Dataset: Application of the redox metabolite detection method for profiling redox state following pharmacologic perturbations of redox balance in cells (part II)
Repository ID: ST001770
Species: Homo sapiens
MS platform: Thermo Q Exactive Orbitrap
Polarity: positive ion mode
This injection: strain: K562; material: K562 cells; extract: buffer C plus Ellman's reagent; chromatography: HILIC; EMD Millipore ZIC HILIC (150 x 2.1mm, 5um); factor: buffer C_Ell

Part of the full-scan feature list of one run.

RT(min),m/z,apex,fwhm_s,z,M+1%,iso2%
13.87,202.921,6.9e4,13,-,-,-
13.87,177.957,5.6e4,55,-,-,-
13.87,141.091,4.7e4,9,-,-,-
13.87,247.165,4.7e4,17,-,-,-
13.87,223.063,4.6e4,24,-,-,-
13.87,114.055,4.6e4,9,-,-,-
13.90,278.202,6.6e4,20,-,-,-
13.90,169.122,5.4e4,13,-,-,-
13.90,150.112,5.1e4,20,-,-,-
13.94,317.059,3.7e5,11,-,-,-
13.94,339.041,1.1e5,9,-,-,-
13.94,259.074,1.1e5,9,-,-,-
13.94,127.061,7.0e4,26,-,-,-
13.94,333.024,6.9e4,9,-,-,-
13.94,265.179,5.6e4,24,-,-,-
13.94,82.014,5.3e4,24,-,-,-
13.94,464.372,4.8e4,20,-,-,-
13.97,279.158,1.6e5,537,-,-,-
13.97,356.158,9.6e4,55,-,-,-
13.97,241.064,9.5e4,9,-,-,-
13.97,235.047,8.2e4,15,-,-,-
13.97,304.247,7.6e4,476,-,-,-
13.97,311.042,6.3e4,9,-,-,-
14.01,112.112,4.6e5,81,-,-,-
14.01,491.171,2.3e5,33,-,-,-
14.01,235.098,2.2e5,30,-,-,-
14.01,175.103,2.2e5,6,-,-,-
14.01,469.189,2.2e5,30,-,-,-
14.01,665.281,1.8e5,26,-,-,-
14.01,213.074,1.4e5,37,-,-,-
14.01,252.997,8.2e4,146,-,-,-
14.05,175.107,3.9e5,19,-,-,-
14.05,292.197,2.4e5,26,-,-,-
14.05,213.065,1.6e5,30,-,-,-
14.05,681.246,9.2e4,9,-,-,-
14.05,175.068,8.1e4,9,-,-,-
14.05,431.140,6.8e4,9,-,-,-
14.08,779.790,1.9e5,15,-,-,-
14.08,368.195,1.5e5,28,-,-,-
14.08,234.185,1.1e5,278,-,-,-
14.08,73.063,1.1e5,11,-,-,-
14.08,394.197,9.7e4,9,-,-,-
14.08,114.055,8.6e4,26,-,-,-
14.08,100.112,8.6e4,131,-,-,-
14.08,166.107,5.1e4,15,-,-,-
14.12,70.065,7.1e5,19,-,-,-
14.12,697.452,6.7e5,17,1,50,-
14.12,157.108,4.7e5,22,-,-,-
14.12,387.176,2.4e5,22,-,-,-
14.12,546.327,2.1e5,22,-,-,-
14.12,114.102,2.0e5,22,-,-,-
14.12,359.238,1.8e5,17,-,-,-
14.12,871.562,1.7e5,13,-,-,-
14.12,735.399,1.4e5,17,-,-,-
14.12,174.804,1.4e5,19,-,-,-
14.12,198.097,8.7e4,43,-,-,-
14.15,719.434,7.6e5,17,1,32,-
14.15,219.108,6.8e5,22,-,-,-
14.15,621.317,5.8e5,24,-,-,-
14.15,179.090,3.0e5,35,-,-,-
14.15,420.318,2.0e5,351,-,-,-
14.15,817.409,1.7e5,19,-,-,-
14.15,839.390,1.7e5,22,-,-,-
14.15,74.024,1.4e5,24,-,-,-
14.15,388.201,1.3e5,35,-,-,-
14.15,175.437,1.3e5,22,-,-,-
14.15,547.299,1.2e5,15,-,-,-
14.19,545.324,9.2e5,22,-,-,-
14.19,124.087,8.0e5,120,-,-,-
14.19,387.210,5.0e5,33,-,-,-
14.19,175.056,5.0e5,26,-,-,-
14.19,567.306,3.9e5,24,-,-,-
14.19,561.288,2.7e5,22,-,-,-
14.19,741.417,2.5e5,19,-,-,-
14.19,643.300,2.3e5,24,-,-,-
14.19,159.096,2.2e5,22,-,-,-
14.19,462.146,1.7e5,59,-,-,-
14.19,228.232,1.6e5,539,-,-,-
14.19,893.544,1.5e5,17,-,-,-
14.19,795.426,1.4e5,15,-,-,-
14.19,112.087,1.4e5,24,-,-,-
14.19,87.079,1.0e5,22,-,-,-
14.19,117.074,1.0e5,17,-,-,-
14.19,553.206,8.9e4,13,-,-,-
14.23,714.558,2.7e5,9,-,-,-
14.23,175.142,2.4e5,15,-,-,-
14.23,175.137,2.2e5,9,-,-,-
14.23,373.188,1.7e5,19,-,-,-
14.23,351.235,1.6e5,22,-,-,-
14.23,721.408,1.2e5,11,-,-,-
14.23,175.168,9.4e4,17,-,-,-
14.23,131.129,9.4e4,22,-,-,-
14.23,122.096,9.3e4,68,-,-,-
14.23,408.188,9.0e4,17,-,-,-
14.23,687.263,5.7e4,11,-,-,-
14.26,393.193,5.8e5,30,-,-,-
14.26,175.135,3.2e5,19,-,-,-
14.26,238.114,2.0e5,37,-,-,-
14.26,828.088,1.4e5,26,-,-,-
14.26,583.270,1.1e5,24,-,-,-
14.26,180.074,1.0e5,22,-,-,-
14.26,184.124,9.1e4,17,-,-,-
14.26,131.101,8.1e4,9,-,-,-
14.30,175.128,7.5e5,20,-,-,-
14.30,254.092,2.9e5,41,-,-,-
14.30,827.919,1.6e5,7,-,-,-
14.30,409.158,1.4e5,30,-,-,-
14.30,589.287,1.4e5,13,-,-,-
14.30,358.184,1.2e5,15,-,-,-
14.30,244.190,8.0e4,250,-,-,-
14.30,421.334,7.9e4,28,-,-,-
14.30,251.185,7.2e4,15,-,-,-
14.30,100.112,7.2e4,35,-,-,-
14.30,431.140,6.8e4,11,-,-,-
14.34,175.131,3.5e5,26,-,-,-
14.34,415.175,1.5e5,35,-,-,-
14.34,147.162,1.2e5,276,-,-,-
14.34,203.183,1.0e5,228,-,-,-
14.34,175.147,9.5e4,9,-,-,-
14.34,215.223,8.8e4,276,-,-,-
14.34,330.008,8.3e4,276,-,-,-
14.34,148.060,6.0e4,98,-,-,-
14.37,219.082,7.6e5,43,1,6,-
14.37,828.254,1.3e5,13,-,-,-
14.37,241.064,1.3e5,22,-,-,-
14.37,235.047,1.2e5,17,-,-,-
14.37,325.143,1.1e5,162,-,-,-
14.37,237.080,1.0e5,13,-,-,-
14.37,610.183,9.6e4,77,-,-,-
14.37,513.153,7.7e4,20,-,-,-
14.37,132.102,6.0e4,70,-,-,-
14.37,311.042,5.2e4,24,-,-,-
14.37,483.990,5.1e4,20,-,-,-
14.41,317.059,3.0e5,22,-,-,-
14.41,295.077,2.0e5,24,-,-,-
14.41,252.163,1.2e5,28,-,-,-
14.41,259.075,1.1e5,17,-,-,-
14.41,537.165,8.4e4,94,-,-,-
14.41,183.078,7.6e4,269,-,-,-
14.41,319.029,6.3e4,15,-,-,-
14.41,154.086,6.2e4,9,-,-,-
14.41,317.047,5.5e4,9,-,-,-
14.41,120.065,4.9e4,44,-,-,-
14.41,177.113,4.6e4,11,-,-,-
14.44,175.182,1.5e5,13,-,-,-
14.44,714.975,1.3e5,9,-,-,-
14.44,339.041,1.2e5,20,-,-,-
14.44,400.243,7.9e4,28,-,-,-
14.44,157.170,6.5e4,59,-,-,-
14.44,325.046,6.5e4,17,-,-,-
14.44,278.202,5.9e4,28,-,-,-
14.44,276.074,5.7e4,15,-,-,-
14.44,287.221,5.5e4,37,-,-,-
14.48,322.992,1.3e5,98,-,-,-
14.48,333.024,7.9e4,26,-,-,-
14.48,257.152,6.9e4,11,-,-,-
14.48,84.044,5.7e4,193,-,-,-
14.48,714.474,5.5e4,9,-,-,-
14.48,150.026,5.2e4,11,-,-,-
14.48,100.039,4.5e4,33,-,-,-
14.52,621.693,6.8e4,11,-,-,-
14.55,154.044,2.3e5,511,-,-,-
14.55,175.180,8.1e4,11,-,-,-
14.55,146.159,6.7e4,11,-,-,-
14.55,383.217,6.1e4,155,-,-,-
14.55,250.188,5.3e4,50,-,-,-
14.55,230.175,4.6e4,9,-,-,-
14.59,97.991,1.4e5,256,-,-,-
14.59,383.399,1.3e5,116,-,-,-
14.59,714.559,1.2e5,15,-,-,-
14.59,241.154,1.0e5,276,-,-,-
14.59,659.976,5.7e4,11,-,-,-
14.59,372.065,5.5e4,42,-,-,-
14.59,391.283,5.2e4,215,-,-,-
14.59,178.122,5.2e4,177,-,-,-
14.59,142.086,4.5e4,22,-,-,-
14.59,431.383,4.5e4,42,-,-,-
14.63,119.085,1.2e5,142,-,-,-
14.63,175.056,5.4e4,18,-,-,-
14.66,266.966,7.8e4,118,-,-,-
14.70,177.039,6.8e4,260,-,-,-
14.70,139.050,6.0e4,254,-,-,-
14.70,146.171,5.6e4,20,-,-,-
14.70,149.060,5.4e4,105,-,-,-
14.74,125.036,5.1e4,55,-,-,-
14.74,147.076,4.8e4,46,-,-,-
14.81,262.906,1.2e5,105,-,-,-
14.81,714.893,9.6e4,20,-,-,-
14.81,180.086,5.4e4,186,-,-,-
14.81,521.064,4.8e4,13,-,-,-
14.85,341.002,6.3e4,94,-,-,-
14.88,208.169,1.1e5,239,-,-,-
14.88,260.880,5.5e4,239,-,-,-
14.92,163.075,6.3e4,265,-,-,-
14.95,621.192,9.9e4,52,-,-,-
14.95,203.006,8.2e4,197,-,-,-
14.95,362.984,5.9e4,112,-,-,-
14.95,176.923,5.5e4,195,-,-,-
14.99,212.105,5.5e4,22,-,-,-
14.99,152.128,4.9e4,265,-,-,-
15.03,144.065,1.6e5,284,-,-,-
15.03,714.643,7.2e4,11,-,-,-
15.03,201.972,5.0e4,180,-,-,-
15.10,217.950,1.0e5,193,-,-,-
15.10,828.422,5.3e4,7,-,-,-
15.14,220.925,6.7e4,155,-,-,-
15.14,284.888,5.2e4,127,-,-,-
15.21,142.948,4.3e5,245,-,-,-
15.21,218.984,9.2e4,197,-,-,-
15.21,828.088,6.6e4,11,-,-,-
15.21,90.091,6.6e4,42,-,-,-
15.21,146.171,5.8e4,9,-,-,-
15.21,158.913,4.5e4,127,-,-,-
15.25,278.202,6.2e4,94,-,-,-
15.25,621.568,5.6e4,9,-,-,-
15.28,177.957,5.8e4,177,-,-,-
15.32,714.558,9.9e4,11,-,-,-
15.36,198.905,9.0e4,237,-,-,-
15.39,714.808,7.6e4,13,-,-,-
15.39,139.018,7.0e4,153,-,-,-
15.39,714.641,4.9e4,13,-,-,-
15.47,621.568,8.2e4,18,-,-,-
15.50,710.363,6.8e4,24,-,-,-
15.50,146.171,5.8e4,9,-,-,-
15.50,212.105,5.4e4,20,-,-,-
15.50,538.162,5.0e4,173,-,-,-
15.50,709.646,4.6e4,13,-,-,-
15.58,430.000,1.8e5,22,-,-,-
15.58,154.086,6.4e4,245,-,-,-
15.58,714.724,5.8e4,9,-,-,-
15.61,146.159,5.3e4,15,-,-,-
15.61,146.160,4.8e4,9,-,-,-
15.65,456.937,6.3e4,22,-,-,-
15.68,172.133,5.4e4,254,-,-,-
15.68,714.641,4.5e4,11,-,-,-
15.72,709.790,1.5e5,42,-,-,-
15.72,212.105,6.3e4,15,-,-,-
15.72,146.171,6.1e4,11,-,-,-
15.72,285.199,5.2e4,99,-,-,-
15.79,714.891,5.5e4,11,-,-,-
15.83,149.117,4.9e4,258,-,-,-
15.87,367.004,6.0e4,28,-,-,-
15.90,146.160,5.5e4,13,-,-,-
15.94,340.267,1.8e5,263,-,-,-
15.94,158.096,8.4e4,271,-,-,-
15.94,146.159,5.7e4,22,-,-,-
15.98,621.191,6.6e4,13,-,-,-
15.98,120.102,5.2e4,123,-,-,-
16.01,124.087,5.8e5,57,-,-,-
16.01,621.567,6.2e4,7,-,-,-
16.05,367.181,6.8e4,53,-,-,-
16.05,709.646,6.1e4,11,-,-,-
16.05,827.919,4.7e4,13,3,101,-
16.05,164.067,4.7e4,223,-,-,-
16.09,125.071,1.0e5,274,-,-,-
16.09,220.133,7.8e4,245,-,-,-
16.09,212.086,5.0e4,24,-,-,-
16.12,123.040,1.6e5,267,-,-,-
16.16,710.505,5.4e4,9,-,-,-
16.20,239.932,8.0e4,180,-,-,-
16.20,172.152,7.1e4,267,-,-,-
16.20,174.127,5.1e4,252,-,-,-
16.34,710.362,5.0e4,11,-,-,-
16.34,200.184,4.5e4,162,-,-,-
16.34,146.171,4.5e4,15,-,-,-
16.38,145.049,5.1e4,24,-,-,-
16.38,352.258,5.0e4,33,-,-,-
16.38,257.153,4.9e4,33,-,-,-
16.38,212.105,4.8e4,22,-,-,-
16.41,313.175,8.5e4,267,-,-,-
16.45,709.789,1.0e5,42,-,-,-
16.45,146.159,5.1e4,35,-,-,-
16.56,621.567,6.5e4,9,-,-,-
16.67,252.997,7.4e4,265,-,-,-
16.71,100.112,5.3e4,188,-,-,-
16.71,169.122,4.9e4,250,-,-,-
16.74,159.168,8.0e4,116,-,-,-
16.74,128.070,5.8e4,260,-,-,-
16.74,146.159,5.3e4,37,-,-,-
16.74,146.171,4.7e4,15,-,-,-
16.82,141.091,4.9e4,193,-,-,-
16.85,621.191,6.8e4,9,-,-,-
16.89,212.105,4.6e4,11,-,-,-
16.96,158.165,9.0e5,131,-,-,-
16.96,119.085,1.1e5,44,-,-,-
16.96,212.105,5.0e4,9,-,-,-
16.96,193.143,4.9e4,155,-,-,-
17.00,150.112,7.9e4,267,-,-,-
17.07,168.147,5.3e4,247,-,-,-
17.11,124.087,5.5e5,238,-,-,-
17.11,233.967,4.9e4,182,-,-,-
17.11,123.117,4.9e4,188,-,-,-
17.14,130.933,4.5e4,99,-,-,-
17.18,621.317,8.8e4,31,-,-,-
17.18,238.898,6.6e4,245,-,-,-
17.18,179.990,5.3e4,217,-,-,-
17.25,146.171,5.0e4,18,-,-,-
17.29,709.790,5.5e4,18,-,-,-
17.29,212.105,5.1e4,13,-,-,-
17.33,621.567,8.8e4,9,-,-,-
17.33,273.959,6.2e4,140,-,-,-
17.36,621.192,5.6e4,15,-,-,-
17.36,125.036,5.2e4,193,-,-,-
17.40,197.017,8.2e4,160,-,-,-
17.40,297.959,6.7e4,116,-,-,-
17.40,139.018,6.0e4,42,-,-,-
17.40,376.891,4.9e4,191,-,-,-
17.44,198.001,9.9e4,210,-,-,-
17.44,146.159,5.0e4,13,-,-,-
17.51,458.689,9.5e4,68,-,-,-
17.51,82.014,5.8e4,261,-,-,-
17.55,709.933,1.2e5,31,-,-,-
17.55,120.023,5.1e4,173,-,-,-
17.58,284.196,3.3e5,258,-,-,-
17.58,151.096,8.2e4,269,-,-,-
17.58,146.159,6.5e4,15,-,-,-
17.58,90.091,6.1e4,105,-,-,-
17.58,146.171,4.8e4,11,-,-,-
17.58,459.190,4.7e4,68,-,-,-
17.62,153.050,4.6e4,171,-,-,-
17.66,166.107,5.8e4,258,-,-,-
17.66,285.199,4.9e4,140,-,-,-
17.73,362.897,6.3e4,118,-,-,-
17.73,200.184,4.9e4,48,-,-,-
17.77,119.085,1.1e5,22,-,-,-
17.77,240.142,1.0e5,269,-,-,-
17.77,212.105,5.0e4,39,-,-,-
17.80,136.950,1.1e5,193,-,-,-
17.80,139.018,6.7e4,55,-,-,-
17.80,414.005,5.8e4,66,-,-,-
17.87,621.442,1.0e5,9,-,-,-
17.91,96.957,6.2e4,245,-,-,-
17.91,127.039,4.8e4,256,-,-,-
17.95,155.106,6.4e4,265,-,-,-
17.95,102.013,5.6e4,107,-,-,-
17.98,374.903,5.1e4,114,-,-,-
18.02,710.219,7.5e4,20,-,-,-
18.02,709.789,7.0e4,13,-,-,-
18.02,274.944,6.1e4,140,-,-,-
18.02,146.171,5.0e4,11,-,-,-
18.06,143.039,2.5e5,212,-,-,-
18.06,162.929,1.5e5,243,-,-,-
18.06,296.925,1.3e5,158,-,-,-
18.06,709.933,1.0e5,11,-,-,-
18.06,828.252,4.6e4,9,-,-,-
18.17,119.039,4.6e4,83,-,-,-
18.20,621.192,6.4e4,26,-,-,-
18.20,146.159,6.0e4,28,-,-,-
18.20,212.085,5.2e4,72,-,-,-
18.24,710.077,9.4e4,22,-,-,-
18.28,146.171,5.2e4,20,-,-,-
18.31,219.982,6.7e4,127,-,-,-
18.31,172.097,4.9e4,252,-,-,-
18.31,212.105,4.8e4,20,-,-,-
18.35,140.971,2.0e5,79,-,-,-
18.39,181.939,7.2e4,24,-,-,-
18.42,218.948,1.4e5,94,-,-,-
18.42,124.039,4.8e4,254,-,-,-
18.53,164.930,3.3e5,250,-,-,-
18.53,202.921,2.7e5,107,-,-,-
18.53,140.971,2.6e5,22,-,-,-
18.53,186.944,1.4e5,61,-,-,-
18.53,144.927,9.1e4,105,-,-,-
18.53,226.936,9.0e4,35,-,-,-
18.53,284.920,4.9e4,37,-,-,-
18.53,120.972,4.6e4,182,-,-,-
18.57,186.912,2.6e5,55,-,-,-
18.57,226.904,2.3e5,15,-,-,-
18.57,180.964,2.2e5,39,-,-,-
18.57,308.885,1.9e5,13,-,-,-
18.57,268.893,1.8e5,31,-,-,-
18.57,266.896,1.8e5,13,-,-,-
18.57,484.895,1.4e5,28,-,-,-
18.57,292.907,1.1e5,13,-,-,-
18.57,332.868,1.0e5,11,-,-,-
18.57,195.101,8.5e4,278,-,-,-
18.57,206.943,8.0e4,28,-,-,-
18.57,358.879,5.8e4,9,-,-,-
18.57,378.904,5.6e4,13,-,-,-
18.57,242.914,5.3e4,20,-,-,-
18.60,286.928,1.2e5,28,-,-,-
18.60,414.849,1.2e5,11,-,-,-
18.60,374.857,1.2e5,32,-,-,-
18.60,378.878,1.1e5,19,-,-,-
18.60,484.843,9.0e4,17,-,-,-
18.60,546.793,9.0e4,11,-,-,-
18.60,480.821,8.3e4,9,-,-,-
18.60,652.756,8.2e4,9,-,-,-
18.60,482.822,7.4e4,9,-,-,-
18.60,444.850,6.6e4,9,-,-,-
18.60,418.871,6.0e4,13,-,-,-
18.60,586.785,5.8e4,11,-,-,-
18.60,312.907,5.7e4,13,-,-,-
18.60,398.840,5.7e4,11,-,-,-
18.60,146.171,5.6e4,13,-,-,-
18.60,454.842,5.3e4,9,-,-,-
18.60,352.899,5.2e4,11,-,-,-
18.64,146.159,8.3e4,11,-,-,-
18.68,163.133,1.7e5,278,-,-,-
18.71,89.107,8.0e4,54,-,-,-
